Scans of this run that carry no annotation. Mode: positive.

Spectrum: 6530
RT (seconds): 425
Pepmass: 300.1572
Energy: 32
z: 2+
#m/z,height %
87.044,13
110.072,11
125.096,13
134.118,7
141.091,100
156.078,7
167.107,17
211.133,87
221.106,7
249.099,7
282.052,14
284.040,7
302.060,14
302.776,5

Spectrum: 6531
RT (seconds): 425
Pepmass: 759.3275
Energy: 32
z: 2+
#m/z,height %
105.066,57
106.050,99
110.072,64
129.102,69
136.076,77
147.077,38
157.061,42
175.072,67
193.082,100
216.098,67
462.295,50
750.361,31
1000.474,48
1000.975,39

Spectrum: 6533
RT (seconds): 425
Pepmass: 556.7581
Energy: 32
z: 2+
#m/z,height %
84.045,16
84.081,10
86.097,21
87.056,5
101.072,8
110.072,44
120.081,11
129.103,12
136.075,16
201.125,6
506.236,10
548.259,9
556.762,100
619.213,5

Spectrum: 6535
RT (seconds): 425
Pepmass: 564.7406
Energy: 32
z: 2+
#m/z,height %
84.045,14
86.096,23
110.072,68
136.077,10
213.097,12
426.251,11
442.268,13
443.274,79
444.272,16
461.286,19
462.296,37
528.288,11
546.301,100
547.307,16

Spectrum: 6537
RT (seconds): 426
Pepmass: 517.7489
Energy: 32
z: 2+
#m/z,height %
84.044,25
115.050,48
157.061,47
159.093,27
185.056,37
188.071,75
202.082,100
205.097,43
500.230,35
508.745,61
509.241,57
603.324,70
732.367,50
833.418,68

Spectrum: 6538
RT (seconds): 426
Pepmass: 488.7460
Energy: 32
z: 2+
#m/z,height %
70.065,66
120.065,17
120.081,100
249.123,10
267.133,24
299.139,12
341.685,40
342.186,10
386.178,15
479.738,10
500.222,50
682.359,16
710.358,36
711.350,10

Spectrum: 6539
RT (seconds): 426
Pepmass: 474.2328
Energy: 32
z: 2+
#m/z,height %
84.044,46
87.055,79
88.039,50
143.082,57
171.076,52
188.070,100
188.104,80
205.097,59
216.098,64
442.717,49
465.228,91
465.723,88
603.325,90
732.368,99

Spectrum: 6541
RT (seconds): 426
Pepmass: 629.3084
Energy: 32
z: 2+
#m/z,height %
102.055,4
110.072,8
130.051,4
147.076,4
181.061,7
217.082,19
245.077,28
358.160,10
507.275,5
620.801,5
629.309,100
688.302,8
787.375,13
900.460,11

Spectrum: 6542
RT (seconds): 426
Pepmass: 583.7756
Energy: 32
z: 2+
#m/z,height %
86.096,44
110.071,70
113.071,20
156.077,46
186.124,33
212.140,74
240.135,42
532.263,25
561.781,100
562.282,55
669.332,36
768.408,22
784.360,29
883.428,39

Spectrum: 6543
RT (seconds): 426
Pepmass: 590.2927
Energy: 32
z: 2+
#m/z,height %
84.045,53
84.081,32
86.097,53
102.055,22
110.072,100
120.081,26
129.103,49
136.075,30
141.066,25
159.076,27
187.071,21
223.146,28
590.298,48
722.396,39

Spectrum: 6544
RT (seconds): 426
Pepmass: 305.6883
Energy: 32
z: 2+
#m/z,height %
84.044,100
130.050,40
202.874,24
203.878,16
218.868,60
219.872,18
220.885,38
233.160,17
234.903,16
256.162,20
265.167,15
288.172,38
436.302,19
481.330,46

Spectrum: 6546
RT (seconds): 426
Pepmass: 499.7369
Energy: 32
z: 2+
#m/z,height %
70.065,13
72.081,10
84.081,14
86.097,14
88.039,7
110.071,26
120.081,9
129.103,13
156.076,13
201.124,20
449.206,11
491.227,8
499.739,100
593.985,8

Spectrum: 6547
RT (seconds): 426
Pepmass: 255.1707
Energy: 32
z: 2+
#m/z,height %
81.070,50
99.080,29
114.103,54
157.017,12
168.126,18
215.165,45
224.170,18
227.061,18
237.160,100
237.661,21
246.165,36
255.172,16
290.210,22
349.256,14

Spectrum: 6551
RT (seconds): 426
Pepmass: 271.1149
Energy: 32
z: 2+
#m/z,height %
61.225,10
62.419,10
71.049,24
126.984,10
153.091,12
197.079,17
200.919,16
216.130,10
225.021,37
243.032,13
256.908,32
257.906,14
262.605,21
271.114,100

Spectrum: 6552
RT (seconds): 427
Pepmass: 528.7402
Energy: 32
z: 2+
#m/z,height %
84.044,5
86.096,9
110.071,8
112.087,7
115.086,5
129.102,4
188.071,3
241.082,3
379.160,4
415.195,20
424.272,4
435.701,15
500.289,7
528.742,100

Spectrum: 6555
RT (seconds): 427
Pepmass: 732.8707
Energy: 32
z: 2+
#m/z,height %
112.087,64
115.087,62
188.071,47
195.076,43
213.087,49
231.097,47
241.082,100
251.114,44
380.156,74
398.167,45
415.194,91
546.288,64
603.325,80
714.355,54

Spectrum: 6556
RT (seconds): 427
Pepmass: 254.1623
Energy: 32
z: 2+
#m/z,height %
72.081,12
79.055,7
81.070,100
82.073,6
99.081,71
114.103,95
161.120,6
187.116,6
196.121,7
234.148,8
236.153,11
288.196,44
289.198,6
347.244,30

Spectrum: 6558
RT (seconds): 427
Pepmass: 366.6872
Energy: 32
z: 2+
#m/z,height %
70.065,18
84.044,25
86.096,28
112.087,20
115.086,14
130.065,34
146.060,20
159.092,64
188.071,100
205.097,32
334.679,32
397.182,52
482.273,23
510.268,29

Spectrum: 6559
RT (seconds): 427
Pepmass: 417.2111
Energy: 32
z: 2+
#m/z,height %
74.060,100
84.044,52
102.055,24
140.070,36
168.065,26
185.092,22
188.071,48
203.103,100
205.097,27
231.098,50
417.217,20
603.325,82
604.325,20
732.369,20

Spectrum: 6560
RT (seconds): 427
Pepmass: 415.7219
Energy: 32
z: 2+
#m/z,height %
70.065,10
84.045,35
86.096,100
101.071,22
129.067,7
132.102,21
198.088,8
229.605,7
238.119,12
245.183,8
293.635,7
312.132,8
330.142,8
586.258,11

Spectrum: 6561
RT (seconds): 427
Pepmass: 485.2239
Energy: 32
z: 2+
#m/z,height %
86.096,5
110.071,6
129.103,3
156.077,3
159.092,3
201.123,8
335.642,4
392.183,15
392.683,5
476.709,4
485.224,100
565.662,8
761.382,3
947.463,3

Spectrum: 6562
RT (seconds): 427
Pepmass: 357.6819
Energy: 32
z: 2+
#m/z,height %
70.065,22
84.044,15
86.096,28
112.087,19
115.087,15
130.065,30
146.060,21
159.092,65
188.071,100
205.097,24
334.679,25
397.183,54
482.272,24
510.267,22

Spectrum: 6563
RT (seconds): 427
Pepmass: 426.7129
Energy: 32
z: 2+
#m/z,height %
70.065,25
83.060,9
84.045,30
86.096,81
101.071,15
132.102,31
251.032,10
279.134,24
361.163,14
417.708,100
418.207,45
480.183,10
591.215,17
676.307,9

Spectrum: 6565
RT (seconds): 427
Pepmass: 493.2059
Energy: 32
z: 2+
#m/z,height %
86.096,9
159.092,20
291.595,11
311.066,12
312.607,13
339.064,11
378.153,21
400.164,9
462.678,10
471.193,53
471.695,22
484.203,9
484.694,12
493.205,100

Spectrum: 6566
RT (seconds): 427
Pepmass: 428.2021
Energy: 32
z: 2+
#m/z,height %
70.065,5
84.044,10
102.055,5
130.049,6
203.103,8
231.097,7
251.114,5
269.124,5
335.164,6
406.188,5
428.201,100
603.328,5
833.415,16
834.417,6

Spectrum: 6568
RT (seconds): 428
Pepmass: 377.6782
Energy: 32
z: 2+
#m/z,height %
70.065,30
84.045,25
86.097,35
112.087,25
115.087,17
130.065,24
159.092,25
188.071,27
241.081,20
334.628,23
377.677,100
415.195,19
732.364,65
733.375,22

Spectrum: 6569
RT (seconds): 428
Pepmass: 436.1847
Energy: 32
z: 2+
#m/z,height %
130.065,28
159.092,44
188.071,13
205.097,6
255.585,6
290.138,6
312.131,11
321.133,27
321.635,6
405.169,8
405.661,9
414.172,100
414.673,32
436.179,78

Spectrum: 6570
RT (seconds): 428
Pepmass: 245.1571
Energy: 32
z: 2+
#m/z,height %
70.065,69
81.070,25
86.097,100
113.034,44
114.103,20
120.081,86
154.075,18
183.912,44
199.945,16
217.134,16
217.954,21
218.869,20
220.885,16
236.154,22

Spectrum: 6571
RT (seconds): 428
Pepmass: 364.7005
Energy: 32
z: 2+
#m/z,height %
84.044,100
84.080,57
86.096,99
101.071,36
129.102,40
132.102,45
170.576,22
197.130,30
197.439,21
236.164,34
302.786,21
321.254,43
336.932,36
341.183,27

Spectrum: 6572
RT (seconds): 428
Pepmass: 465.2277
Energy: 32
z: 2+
#m/z,height %
70.065,24
84.044,50
86.096,41
87.055,70
112.087,23
129.102,28
159.092,42
188.071,89
205.096,39
213.088,38
349.679,28
442.719,100
603.325,58
843.409,25

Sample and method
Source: Homo sapiens
Acquired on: Thermo Q Exactive HF-X Orbitrap
Clinical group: normal semen quality
Birth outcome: Not-live birth
Material: seminal plasma
Run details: seminal quality: NSQ
Project: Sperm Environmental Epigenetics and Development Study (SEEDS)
